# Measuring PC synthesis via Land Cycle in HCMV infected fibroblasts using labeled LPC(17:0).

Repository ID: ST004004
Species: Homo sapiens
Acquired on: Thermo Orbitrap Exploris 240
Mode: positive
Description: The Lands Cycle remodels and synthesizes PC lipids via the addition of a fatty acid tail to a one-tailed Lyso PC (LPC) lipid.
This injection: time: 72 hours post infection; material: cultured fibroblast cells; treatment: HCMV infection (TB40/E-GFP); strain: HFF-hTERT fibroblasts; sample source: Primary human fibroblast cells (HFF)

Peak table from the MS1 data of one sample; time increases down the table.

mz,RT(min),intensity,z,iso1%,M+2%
264.8729,0.04,3.1e5,-,-,-
306.9199,0.04,2.9e5,-,-,-
246.8623,0.04,2.4e5,-,-,-
392.8654,0.04,2.1e5,-,-,-
532.7099,0.04,1.8e5,-,-,-
420.8968,0.04,1.3e5,-,-,-
328.9017,0.04,1.0e5,-,-,-
382.8372,0.04,9.9e4,-,-,-
314.8498,0.05,1.6e5,-,-,-
278.8885,0.05,1.1e5,-,-,-
350.9826,0.95,1.4e5,-,-,-
288.9220,1.38,1.0e5,-,-,-
216.9227,1.43,1.1e5,-,-,-
370.7410,1.44,1.0e5,-,-,-
432.6937,1.46,2.2e5,-,-,-
372.7380,1.46,1.8e5,-,-,-
606.5696,1.47,2.3e5,-,-,-
430.6967,1.47,2.2e5,-,-,-
956.3185,1.47,2.2e5,-,-,-
256.8207,1.47,1.8e5,-,-,-
724.4838,1.47,1.4e5,1,45,58
492.6494,1.47,1.3e5,-,-,-
902.3542,1.47,1.1e5,-,-,-
668.5224,1.47,1.0e5,-,-,-
780.4457,1.48,4.9e5,-,-,-
1308.0645,1.48,2.4e5,-,-,-
765.5795,1.48,2.1e5,-,-,-
1306.0677,1.48,2.0e5,-,-,-
608.5667,1.48,2.0e5,-,-,-
488.6553,1.48,1.9e5,-,-,-
550.6080,1.48,1.9e5,-,-,-
666.5255,1.48,1.7e5,-,-,-
838.4043,1.48,1.5e5,-,-,-
1018.2706,1.48,1.4e5,-,-,-
1307.1039,1.48,1.3e5,-,-,-
768.5378,1.48,1.2e5,-,-,-
610.5637,1.48,1.1e5,-,-,-
786.4365,1.49,2.6e5,-,-,-
781.4814,1.49,2.0e5,-,-,-
898.3599,1.49,1.8e5,-,-,-
1312.0582,1.49,1.8e5,-,-,-
842.3982,1.49,1.6e5,-,-,-
773.4932,1.49,1.6e5,-,-,-
1303.1088,1.49,1.5e5,-,-,-
1288.2431,1.49,1.2e5,-,-,-
1314.0547,1.49,1.1e5,-,-,-
782.4428,1.50,6.6e5,1,12,71
779.4843,1.50,3.0e5,-,-,-
778.4488,1.50,2.6e5,-,-,-
1310.0613,1.50,2.5e5,-,-,-
490.6524,1.50,2.4e5,-,-,-
774.5288,1.50,2.3e5,-,-,-
958.3155,1.50,2.3e5,-,-,-
840.4012,1.50,2.0e5,-,-,-
762.6228,1.50,1.9e5,-,-,-
900.3570,1.50,1.8e5,-,-,-
764.6173,1.50,1.6e5,-,-,-
374.7351,1.50,1.6e5,-,-,-
1298.1529,1.50,1.5e5,-,-,-
604.5727,1.50,1.4e5,-,-,-
954.3218,1.50,1.4e5,-,-,-
1291.2016,1.50,1.1e5,-,-,-
788.4334,1.50,1.0e5,-,-,-
953.3603,1.50,9.8e4,1,32,48
960.3124,1.51,1.9e5,-,-,-
664.5287,1.51,1.7e5,-,-,-
1301.1116,1.51,1.5e5,-,-,-
760.6255,1.51,1.5e5,-,-,-
1300.1513,1.51,1.3e5,-,-,-
1296.1555,1.51,1.2e5,-,-,-
755.6689,1.51,1.1e5,-,-,-
962.3095,1.51,1.1e5,-,-,-
1016.2738,1.52,1.5e5,-,-,-
1305.1056,1.52,1.4e5,-,-,-
1014.2770,1.52,1.3e5,-,-,-
759.6628,1.52,1.2e5,-,-,-
434.6907,1.52,1.2e5,-,-,-
1295.1959,1.52,1.1e5,-,-,-
662.5320,1.52,1.1e5,-,-,-
766.6158,1.52,9.6e4,-,-,-
777.4874,1.53,3.9e5,-,-,-
772.5319,1.53,2.8e5,-,-,-
548.6109,1.53,2.4e5,-,-,-
546.6138,1.53,1.9e5,-,-,-
776.5259,1.53,1.5e5,-,-,-
254.8237,1.53,1.3e5,-,-,-
757.6658,1.53,1.3e5,-,-,-
1293.1987,1.53,1.2e5,-,-,-
722.4870,1.53,1.1e5,1,57,-
770.5350,1.54,2.6e5,-,-,-
767.5764,1.54,2.5e5,-,-,-
769.5735,1.54,2.1e5,-,-,-
771.5708,1.54,1.3e5,-,-,-
896.3631,1.54,1.2e5,-,-,-
370.2588,1.54,1.1e5,-,-,-
775.4904,1.57,2.9e5,-,-,-
1304.0708,1.57,1.3e5,-,-,-
763.5825,1.57,1.1e5,-,-,-
342.2639,1.57,9.7e4,-,-,-
357.0880,1.58,1.1e5,-,-,-
